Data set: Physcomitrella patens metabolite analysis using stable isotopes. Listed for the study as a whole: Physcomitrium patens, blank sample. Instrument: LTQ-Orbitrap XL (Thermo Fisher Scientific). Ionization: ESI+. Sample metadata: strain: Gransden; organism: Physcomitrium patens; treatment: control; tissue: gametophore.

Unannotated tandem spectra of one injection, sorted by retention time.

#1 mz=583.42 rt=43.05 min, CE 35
(221.16 : 9); (222.16 : 6); (298.88 : 3); (364.34 : 4); (365.34 : 4); (373.11 : 5); (375.54 : 3); (386.37 : 3); (390.38 : 4); (392.40 : 3); (412.47 : 3); (426.54 : 7); (431.39 : 4); (478.18 : 5); (491.35 : 20); (492.34 : 100); (548.57 : 7); (566.38 : 41).

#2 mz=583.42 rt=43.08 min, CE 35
(207.15 : 3); (209.32 : 3); (221.27 : 13); (223.19 : 2); (233.15 : 3); (285.31 : 3); (364.32 : 3); (375.37 : 3); (377.23 : 5); (385.37 : 3); (391.41 : 3); (399.35 : 4); (425.29 : 10); (477.35 : 5); (491.36 : 100); (509.40 : 5); (547.31 : 6); (565.32 : 37).

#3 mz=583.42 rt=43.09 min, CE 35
(221.24 : 10); (222.21 : 4); (375.61 : 4); (376.36 : 4); (378.25 : 4); (386.34 : 4); (400.39 : 5); (425.30 : 5); (426.45 : 7); (444.44 : 6); (478.39 : 4); (491.40 : 19); (492.38 : 100); (502.97 : 4); (510.45 : 4); (538.42 : 4); (548.52 : 11); (566.31 : 59).

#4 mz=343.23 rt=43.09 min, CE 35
(135.14 : 9); (145.16 : 16); (151.16 : 8); (163.17 : 18); (165.18 : 10); (181.25 : 6); (203.14 : 9); (209.23 : 17); (221.19 : 88); (237.21 : 7); (251.21 : 9); (263.23 : 30); (269.23 : 10); (286.24 : 6); (287.26 : 22); (307.28 : 15); (324.73 : 11); (325.37 : 100).

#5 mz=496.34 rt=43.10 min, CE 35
(184.12 : 24); (235.20 : 1); (308.20 : 1); (380.15 : 1); (404.44 : 1); (415.30 : 1); (421.72 : 2); (422.45 : 1); (429.07 : 1); (432.81 : 2); (450.50 : 1); (460.37 : 3); (461.29 : 1); (478.33 : 100); (479.25 : 1); (486.87 : 2).

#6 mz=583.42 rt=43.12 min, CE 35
(207.04 : 3); (221.10 : 14); (273.19 : 3); (275.16 : 3); (371.16 : 6); (375.22 : 5); (377.24 : 4); (385.36 : 4); (399.40 : 3); (425.28 : 10); (477.33 : 5); (491.32 : 100); (492.39 : 19); (509.32 : 5); (547.44 : 8); (564.71 : 9); (565.41 : 36); (566.43 : 11).

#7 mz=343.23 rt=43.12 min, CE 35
(135.15 : 7); (145.07 : 17); (151.16 : 9); (161.08 : 8); (163.16 : 22); (165.18 : 8); (181.17 : 6); (203.20 : 11); (207.20 : 7); (209.28 : 11); (221.13 : 90); (263.25 : 32); (265.24 : 6); (269.22 : 11); (286.44 : 6); (287.25 : 18); (307.34 : 13); (325.26 : 100).

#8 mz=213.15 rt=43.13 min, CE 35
(155.00 : 1); (157.19 : 2); (171.27 : 3); (181.07 : 100); (185.07 : 1); (195.11 : 6).

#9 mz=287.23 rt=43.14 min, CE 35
(86.11 : 23); (130.15 : 11); (132.12 : 27); (163.21 : 8); (173.13 : 6); (182.09 : 18); (200.19 : 35); (213.25 : 9); (227.25 : 12); (228.15 : 8); (229.23 : 10); (231.15 : 7); (241.16 : 20); (245.28 : 8); (251.24 : 7); (255.23 : 7); (269.20 : 100); (287.10 : 9).

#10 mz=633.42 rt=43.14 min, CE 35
(221.26 : 8); (261.12 : 6); (286.29 : 19); (299.30 : 6); (312.20 : 5); (341.23 : 3); (365.11 : 4); (391.19 : 4); (409.38 : 6); (425.32 : 5); (435.26 : 5); (553.21 : 6); (559.33 : 6); (573.47 : 4); (597.33 : 13); (598.24 : 4); (615.28 : 100); (616.31 : 7).

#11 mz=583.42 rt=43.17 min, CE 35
(175.17 : 3); (209.28 : 3); (221.10 : 13); (283.24 : 3); (285.24 : 3); (357.28 : 3); (375.34 : 4); (377.36 : 5); (385.40 : 4); (399.35 : 3); (411.43 : 3); (425.41 : 11); (477.40 : 6); (491.35 : 100); (509.34 : 3); (527.43 : 2); (547.42 : 6); (565.33 : 34).

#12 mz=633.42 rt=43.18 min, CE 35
(207.10 : 5); (209.22 : 6); (221.15 : 10); (286.13 : 22); (299.24 : 6); (313.26 : 6); (329.32 : 5); (391.38 : 5); (409.41 : 6); (425.13 : 7); (535.82 : 5); (541.43 : 5); (597.37 : 17); (598.73 : 5); (599.36 : 7); (601.51 : 5); (615.28 : 100); (616.31 : 6).
